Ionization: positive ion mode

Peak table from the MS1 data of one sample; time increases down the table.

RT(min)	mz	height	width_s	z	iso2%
1.04	718.041	8.8e1	8	-	-
1.04	496.995	7.8e1	6	-	-
1.04	593.072	7.6e1	7	-	-
1.04	139.003	4.8e1	6	-	-
1.04	492.979	4.2e1	3	-	-
1.05	718.029	1.0e2	9	-	-
1.05	704.040	9.7e1	10	-	-
1.05	414.019	5.5e1	5	-	-
1.05	453.004	5.1e1	6	-	-
1.05	531.063	4.6e1	3	-	-
1.06	700.026	1.0e2	7	1	70
1.06	494.981	1.0e2	9	-	-
1.06	230.991	9.9e1	9	-	-
1.06	440.991	8.0e1	5	-	-
1.06	429.021	5.0e1	3	-	-
1.06	298.093	4.7e1	6	-	-
1.07	150.060	5.5e1	7	-	-
1.07	289.984	7.2e1	8	-	-
1.07	473.009	5.0e1	4	-	-
1.07	451.990	4.0e1	6	-	-
1.08	531.072	4.9e1	6	-	-
1.09	491.977	1.2e2	12	-	-
1.09	289.979	6.8e1	16	-	-
1.09	456.999	6.4e1	11	1	-
1.09	384.980	6.2e1	4	-	-
1.10	533.067	1.5e2	9	1	46
1.10	411.015	5.8e1	10	-	-
1.10	414.015	4.3e1	4	-	-
1.11	429.013	4.8e1	3	-	-
1.11	379.975	4.6e1	4	-	-
1.11	459.019	4.5e1	6	-	-
1.12	281.053	6.0e1	11	-	-
1.13	335.978	6.8e1	4	-	-
1.13	178.037	4.0e1	9	-	-
1.14	393.990	5.8e1	5	-	-
1.14	185.970	4.6e1	7	-	-
1.14	524.883	3.9e1	4	-	-
1.15	398.991	1.2e2	5	-	-
1.15	415.009	7.2e1	5	-	-
1.15	535.068	5.2e1	4	-	-
1.15	380.978	4.6e1	5	-	-
1.15	385.987	4.2e1	6	-	-
1.16	382.980	1.6e2	12	1	47
1.16	233.972	1.5e2	10	-	-
1.16	336.972	1.1e2	12	-	-
1.16	328.964	8.8e1	3	-	-
1.16	169.976	5.5e1	10	-	-
1.16	234.961	5.1e1	10	-	-
1.16	288.926	5.0e1	6	-	-
1.16	247.042	4.5e1	10	-	-
1.16	320.975	4.3e1	4	-	-
1.17	322.971	1.8e2	6	-	-
1.17	321.964	8.0e1	5	-	-
1.17	452.854	7.8e1	3	-	-
1.17	317.968	6.9e1	5	-	-
1.17	250.972	6.3e1	6	-	-
1.17	450.855	5.2e1	5	-	-
1.17	454.855	5.0e1	6	-	-
1.17	190.951	4.5e1	6	-	-
1.18	236.955	1.9e2	11	-	-
1.18	229.969	1.5e2	9	-	-
1.18	277.975	1.3e2	5	-	-
1.18	394.989	8.5e1	13	-	-
1.18	238.953	8.1e1	10	-	-
1.18	250.969	5.7e1	9	-	-
1.18	448.853	5.4e1	4	-	-
1.18	157.013	5.1e1	19	-	-
1.18	338.963	4.4e1	6	-	-
1.18	320.983	4.1e1	8	-	-
1.18	244.093	3.9e1	5	-	-
1.19	185.976	5.6e1	7	-	-
1.20	281.055	6.4e1	4	-	-
1.20	397.998	5.0e1	8	-	-
1.21	366.981	6.9e1	7	-	-
1.23	294.964	5.8e1	4	-	-
1.23	113.966	5.0e1	13	-	-
1.23	201.964	4.1e1	4	-	-
1.23	115.966	8.0e1	13	-	-
1.23	177.050	6.6e1	4	-	-
1.24	184.987	2.0e2	23	-	-
1.25	271.972	6.0e1	10	-	-
1.25	142.990	5.5e1	7	-	-
1.25	116.955	4.0e1	12	-	-
1.26	186.981	9.9e1	8	-	-
1.26	308.976	7.1e1	15	-	-
1.26	139.990	6.5e1	9	-	-
1.26	243.975	6.5e1	6	-	-
1.26	408.993	5.4e1	5	-	-
1.26	223.067	4.1e1	17	-	-
1.26	128.952	4.0e1	13	-	-
1.27	141.961	1.8e2	24	-	-
1.27	145.956	1.5e2	21	1	-
1.27	262.969	4.9e1	8	-	-
1.28	140.997	1.2e2	19	-	-
1.28	101.966	1.2e2	19	-	-
1.28	114.959	8.1e1	18	-	-
1.28	182.968	7.3e1	9	-	-
1.28	150.075	5.3e1	4	-	-
1.29	281.053	7.0e1	35	-	-
1.29	243.977	6.7e1	18	-	-
1.29	400.000	4.1e1	3	-	-
1.30	477.963	1.8e2	4	-	-
1.30	118.034	1.2e2	3	-	-
1.30	645.165	1.2e2	2	-	-
1.30	483.953	8.9e1	4	-	-
1.30	721.038	7.8e1	3	-	-
1.30	702.027	6.9e1	3	-	-
1.30	722.032	6.5e1	2	-	-
1.30	189.041	5.8e1	8	-	-
1.30	615.991	5.2e1	3	-	-
1.31	124.040	9.6e1	3	-	-
1.31	672.006	7.8e1	4	-	-
1.31	157.017	3.9e1	4	-	-
1.32	277.030	1.6e2	6	-	-
1.32	839.161	4.8e1	3	-	-
1.32	177.053	4.4e1	6	-	-
1.33	277.034	1.9e2	5	-	-
1.34	158.963	5.2e1	6	-	-
1.34	298.092	4.1e1	4	-	-
1.34	186.981	1.0e2	10	-	-
1.35	182.966	5.6e1	10	-	-
1.36	297.086	8.6e1	36	-	-
1.37	263.016	5.3e1	5	-	-
1.37	261.059	4.9e1	9	-	-
1.37	117.961	4.7e1	14	-	-
1.37	119.018	4.5e1	7	-	-
1.39	456.995	7.5e1	10	-	-
1.39	629.995	4.6e1	2	-	-
1.39	451.986	4.6e1	3	-	-
1.40	133.033	1.6e2	9	-	-
1.40	115.966	1.0e2	12	-	-
1.40	308.979	6.6e1	12	-	-
1.40	154.969	5.2e1	19	-	-
1.40	134.044	5.0e1	9	-	-
1.40	142.990	4.7e1	8	-	-
1.40	384.978	3.9e1	5	-	-
1.40	454.999	1.5e2	12	-	-
1.40	489.020	6.6e1	7	-	-
1.41	139.990	6.1e1	10	-	-
1.42	330.121	5.6e1	7	-	-
1.42	251.070	5.5e1	9	-	-
1.43	287.974	8.7e1	5	-	-
1.43	104.054	6.1e1	7	-	-
1.43	309.358	4.9e1	5	-	-
1.43	142.993	4.6e1	9	-	-
1.43	424.980	4.6e1	10	-	-
1.43	684.991	4.5e1	3	-	-
1.43	201.958	4.4e1	6	-	-
1.43	416.001	4.1e1	4	-	-
1.44	311.095	9.1e1	8	-	-
1.44	162.022	9.1e1	8	-	-
1.44	291.069	5.0e1	6	-	-
1.44	204.967	5.0e1	10	-	-
1.44	626.006	4.0e1	7	-	-
1.45	308.608	8.6e1	5	-	-
1.45	308.516	7.8e1	6	-	-
1.45	628.005	6.0e1	8	1	-
1.45	394.989	5.3e1	8	-	-
1.45	233.060	1.8e2	9	-	-
1.45	803.062	6.5e1	6	-	-
1.45	147.944	5.4e1	3	-	-
1.45	1052.239	5.4e1	5	-	-
1.46	294.966	1.1e2	5	-	-
1.46	801.069	1.0e2	6	-	-
1.46	296.958	4.4e1	9	-	-
1.47	665.179	1.4e2	7	-	-
1.47	123.056	7.5e1	4	-	-
1.47	428.039	5.6e1	6	-	-
1.47	542.073	5.6e1	5	-	-
1.47	180.053	5.2e1	3	-	-
1.48	438.983	1.8e2	6	-	-
1.48	524.063	7.0e1	5	-	-
1.48	568.867	6.3e1	7	-	-
1.49	291.973	1.4e2	11	-	-
1.49	497.977	1.1e2	5	-	-
1.49	130.049	1.1e2	6	-	-
1.49	287.970	1.0e2	4	-	-
1.49	747.145	9.4e1	7	-	-
1.49	1238.132	6.6e1	4	-	-
1.49	792.094	4.8e1	4	-	-
1.49	424.974	4.6e1	6	-	-
1.49	215.018	4.3e1	5	-	-
1.49	1101.191	4.3e1	5	-	-
1.50	487.016	1.2e2	5	-	-
1.50	444.985	9.5e1	6	-	-
1.50	157.014	7.4e1	8	-	-
1.50	422.975	7.0e1	3	-	-
1.50	111.009	4.9e1	7	-	-
1.50	811.896	3.9e1	6	-	-
1.51	139.003	1.7e2	6	-	-
1.51	746.149	1.2e2	5	-	-
1.51	426.979	5.2e1	3	-	-
1.51	147.939	4.2e1	3	-	-
1.51	147.030	6.5e1	5	-	-
1.51	361.950	6.5e1	5	-	-
1.51	606.055	6.0e1	4	-	-
1.51	679.008	5.5e1	6	-	-
1.51	447.997	4.7e1	7	-	-
1.51	1175.963	4.3e1	4	-	-
1.52	464.972	9.2e1	9	-	-
